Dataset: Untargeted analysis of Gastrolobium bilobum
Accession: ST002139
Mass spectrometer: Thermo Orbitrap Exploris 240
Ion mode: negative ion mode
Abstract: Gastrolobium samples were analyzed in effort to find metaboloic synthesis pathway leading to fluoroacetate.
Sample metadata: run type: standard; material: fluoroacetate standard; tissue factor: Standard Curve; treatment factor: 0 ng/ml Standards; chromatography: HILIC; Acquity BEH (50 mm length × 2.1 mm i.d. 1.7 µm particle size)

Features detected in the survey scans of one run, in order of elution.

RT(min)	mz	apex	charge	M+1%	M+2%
0.21	288.182	4.2e4	-	-	-
0.21	299.023	4.1e4	-	-	-
0.21	223.098	4.1e4	-	-	-
0.21	403.246	3.8e4	-	-	-
0.21	82.029	2.8e4	-	-	-
0.22	253.144	1.5e5	-	-	-
0.22	199.098	1.0e5	-	-	-
0.22	212.911	7.7e4	-	-	-
0.22	306.135	6.3e4	-	-	-
0.22	445.229	6.1e4	-	-	-
0.22	209.155	4.8e4	-	-	-
0.22	425.248	4.2e4	-	-	-
0.22	472.249	2.5e5	1	27	-
0.22	409.253	1.7e5	1	26	-
0.22	455.258	1.6e5	-	-	-
0.22	252.074	1.1e5	-	-	-
0.22	185.082	9.5e4	-	-	-
0.22	270.207	7.8e4	-	-	-
0.22	201.906	7.0e4	-	-	-
0.22	159.103	6.8e4	-	-	-
0.22	308.121	6.7e4	-	-	-
0.22	257.176	6.4e4	-	-	-
0.22	316.909	4.6e4	-	-	-
0.22	119.947	4.5e4	-	-	-
0.22	197.082	4.4e4	-	-	-
0.22	448.328	4.2e4	-	-	-
0.22	185.911	4.1e4	-	-	-
0.22	185.118	3.5e4	-	-	-
0.22	241.108	1.1e5	-	-	-
0.22	228.981	8.0e4	-	-	-
0.22	132.900	7.5e4	-	-	-
0.22	154.015	5.1e4	-	-	-
0.22	198.088	5.1e4	-	-	-
0.22	245.126	3.3e4	-	-	-
0.22	102.957	2.9e4	-	-	-
0.22	115.015	2.0e5	-	-	-
0.22	229.901	1.3e5	-	-	-
0.22	243.160	1.2e5	-	-	-
0.22	282.171	8.1e4	-	-	-
0.22	424.178	7.1e4	-	-	-
0.22	312.836	6.0e4	-	-	-
0.22	244.849	4.8e4	-	-	-
0.22	285.007	3.7e4	-	-	-
0.22	159.887	3.5e4	-	-	-
0.23	256.192	1.4e5	-	-	-
0.23	279.160	7.2e4	-	-	-
0.23	407.187	7.0e4	-	-	-
0.23	137.892	6.5e4	-	-	-
0.23	215.877	4.4e4	-	-	-
0.23	270.992	4.1e4	-	-	-
0.23	351.216	3.6e4	-	-	-
0.23	349.209	2.0e5	-	-	-
0.23	171.066	1.3e5	-	-	-
0.23	243.899	1.3e5	-	-	-
0.23	393.172	1.1e5	-	-	-
0.23	410.162	9.2e4	-	-	-
0.23	229.952	6.8e4	-	-	-
0.23	234.820	5.2e4	-	-	-
0.23	201.802	4.8e4	-	-	-
0.23	217.119	3.8e4	-	-	-
0.23	163.897	3.1e4	-	-	-
0.23	147.019	3.1e4	-	-	-
0.23	199.805	2.5e5	-	-	-
0.23	155.866	2.3e5	-	-	-
0.23	257.819	2.2e5	-	-	-
0.23	255.822	2.2e5	-	-	-
0.23	167.837	2.1e5	-	-	-
0.23	171.832	1.5e5	-	-	-
0.23	417.211	1.4e5	-	-	-
0.23	272.999	1.2e5	-	-	-
0.23	271.001	1.1e5	-	-	-
0.23	200.859	8.7e4	-	-	-
0.23	216.854	8.4e4	-	-	-
0.23	259.816	7.8e4	-	-	-
0.23	366.200	7.1e4	-	-	-
0.23	411.094	7.1e4	-	-	-
0.23	201.950	5.6e4	-	-	-
0.23	245.895	5.5e4	-	-	-
0.23	154.869	5.3e4	-	-	-
0.23	221.875	4.8e4	-	-	-
0.23	268.192	4.2e4	-	-	-
0.23	177.903	4.1e4	-	-	-
0.23	157.863	3.5e4	-	-	-
0.23	169.834	2.7e5	-	-	-
0.23	305.172	2.5e5	-	-	-
0.23	322.187	2.1e5	-	-	-
0.23	135.895	1.9e5	-	-	-
0.23	276.182	1.4e5	-	-	-
0.23	342.101	1.4e5	1	17	-
0.23	278.153	1.4e5	-	-	-
0.23	379.156	1.2e5	-	-	-
0.23	396.146	1.0e5	-	-	-
0.23	310.163	8.5e4	-	-	-
0.23	221.903	7.9e4	-	-	-
0.23	173.118	7.6e4	-	-	-
0.23	194.856	7.6e4	-	-	-
0.23	425.110	4.3e4	-	-	-
0.23	198.851	4.2e4	-	-	-
0.23	169.051	3.3e4	-	-	-
0.24	339.178	2.8e5	1	20	-
0.24	215.129	1.6e5	1	18	-
0.24	214.965	1.6e5	-	-	-
0.24	312.159	1.1e5	-	-	-
0.24	68.996	1.1e5	-	-	-
0.24	613.306	9.4e4	-	-	-
0.24	196.853	9.1e4	-	-	-
0.24	409.223	8.8e4	-	-	-
0.24	341.202	5.8e4	-	-	-
0.24	285.134	5.2e4	-	-	-
0.24	145.087	4.9e4	-	-	-
0.24	203.937	4.6e4	-	-	-
0.24	457.151	4.4e4	-	-	-
0.24	226.181	3.8e4	-	-	-
0.24	223.872	3.6e4	-	-	-
0.24	183.013	3.1e4	-	-	-
0.24	254.176	2.8e5	1	19	-
0.24	225.113	8.0e4	-	-	-
0.24	268.094	7.2e4	-	-	-
0.24	213.077	6.3e4	-	-	-
0.24	271.082	5.6e4	-	-	-
0.24	382.131	5.5e4	-	-	-
0.24	395.204	5.2e4	-	-	-
0.24	287.150	4.6e4	-	-	-
0.24	267.124	3.8e4	-	-	-
0.24	296.164	2.7e5	1	22	81
0.24	264.137	1.2e5	-	-	-
0.24	328.086	1.2e5	-	-	-
0.24	296.148	1.1e5	-	-	-
0.24	157.051	9.3e4	-	-	-
0.24	341.270	9.3e4	-	-	-
0.24	381.192	7.3e4	-	-	-
0.24	306.192	4.1e4	-	-	-
0.24	239.092	3.6e4	-	-	-
0.24	291.156	2.4e5	-	-	-
0.24	275.150	2.0e5	-	-	-
0.24	179.035	1.8e5	-	-	-
0.24	240.161	8.6e4	-	-	-
0.24	353.161	8.6e4	-	-	-
0.24	367.176	6.5e4	-	-	-
0.24	227.056	6.2e4	-	-	-
0.24	301.213	4.7e4	-	-	-
0.24	183.066	3.8e4	-	-	-
0.24	495.292	3.4e4	-	-	-
0.24	132.992	2.8e4	-	-	-
0.24	471.258	2.8e4	-	-	-
0.25	517.053	8.0e4	-	-	-
0.25	175.061	6.7e4	-	-	-
0.25	519.051	6.6e4	-	-	-
0.25	273.134	5.7e4	-	-	-
0.25	271.119	4.4e4	-	-	-
0.25	381.210	4.0e4	-	-	-
0.25	298.202	3.6e4	-	-	-
0.25	299.186	3.2e4	-	-	-
0.25	283.155	3.1e4	-	-	-
0.25	121.039	3.0e4	-	-	-
0.25	462.307	2.9e4	-	-	-
0.25	292.104	2.6e4	-	-	-
0.25	345.155	2.5e4	-	-	-
0.25	277.184	2.3e5	-	-	-
0.25	165.019	2.3e5	-	-	-
0.25	291.200	1.6e5	-	-	-
0.25	343.140	1.5e5	-	-	-
0.25	257.139	1.2e5	-	-	-
0.25	234.109	1.2e5	-	-	-
0.25	241.144	1.1e5	-	-	-
0.25	227.129	1.0e5	-	-	-
0.25	213.113	1.0e5	-	-	-
0.25	277.140	9.0e4	-	-	-
0.25	305.216	8.1e4	-	-	-
0.25	225.077	7.6e4	-	-	-
0.25	327.145	7.6e4	-	-	-
0.25	231.160	6.9e4	-	-	-
0.25	299.113	6.8e4	-	-	-
0.25	131.071	6.1e4	-	-	-
0.25	271.155	5.8e4	-	-	-
0.25	226.145	5.3e4	-	-	-
0.25	259.119	5.1e4	-	-	-
0.25	357.155	4.8e4	-	-	-
0.25	436.230	3.9e4	-	-	-
0.25	229.072	3.8e4	-	-	-
0.25	265.148	3.6e4	-	-	-
0.25	285.171	3.4e4	-	-	-
0.25	159.066	2.2e5	-	-	-
0.25	243.124	2.1e5	-	-	-
0.25	427.234	1.4e5	-	-	-
0.25	227.093	1.4e5	-	-	-
0.25	229.108	1.4e5	-	-	-
0.25	237.077	1.1e5	-	-	-
0.25	188.105	1.1e5	-	-	-
0.25	199.098	9.9e4	-	-	-
0.25	261.134	9.1e4	-	-	-
0.25	256.155	8.8e4	-	-	-
0.25	327.161	7.0e4	-	-	-
0.25	201.077	6.8e4	-	-	-
0.25	455.265	6.4e4	-	-	-
0.25	308.121	5.4e4	-	-	-
0.25	469.281	4.5e4	-	-	-
0.25	306.120	4.4e4	-	-	-
0.25	245.103	4.3e4	-	-	-
0.25	425.219	3.7e4	-	-	-
